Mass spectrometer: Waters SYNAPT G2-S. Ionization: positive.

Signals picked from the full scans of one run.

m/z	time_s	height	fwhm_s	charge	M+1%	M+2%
437.817	1375	4.6e2	64	-	-	-
357.833	1375	3.9e2	36	-	-	-
302.851	1375	3.7e2	23	-	-	-
308.858	1375	3.5e2	28	-	-	-
371.813	1375	3.3e2	36	-	-	-
395.799	1375	2.5e2	72	-	-	-
408.824	1375	2.4e2	67	-	-	-
232.890	1375	2.3e2	40	-	-	-
336.864	1379	4.6e2	56	-	-	-
387.827	1379	3.3e2	51	-	-	-
174.938	1379	2.8e2	36	-	-	-
156.962	1379	2.7e2	59	-	-	-
202.893	1379	2.5e2	44	-	-	-
247.891	1382	5.5e2	25	-	-	-
414.271	1382	4.9e2	31	-	-	-
280.868	1382	4.5e2	84	-	-	-
263.865	1382	3.2e2	40	-	-	-
503.757	1382	1.9e2	28	-	-	-
392.811	1387	6.3e2	31	-	-	-
385.848	1387	6.1e2	67	-	-	-
263.873	1387	5.1e2	44	-	-	-
291.858	1387	4.4e2	64	-	-	-
411.754	1387	4.1e2	72	-	-	-
370.054	1387	3.1e2	33	-	-	-
260.882	1387	2.8e2	28	-	-	-
387.804	1387	2.8e2	36	-	-	-
315.874	1387	2.5e2	53	-	-	-
312.835	1387	2.4e2	28	-	-	-
310.873	1387	2.3e2	25	-	-	-
186.921	1387	2.1e2	28	-	-	-
422.856	1387	1.9e2	36	-	-	-
250.839	1387	1.7e2	48	-	-	-
245.893	1390	7.6e2	64	-	-	-
371.834	1390	3.8e2	40	-	-	-
373.815	1390	2.9e2	52	-	-	-
280.905	1390	2.9e2	20	-	-	-
330.815	1390	2.5e2	48	-	-	-
149.927	1390	2.5e2	40	-	-	-
425.830	1390	2.4e2	28	-	-	-
404.804	1390	2.2e2	41	-	-	-
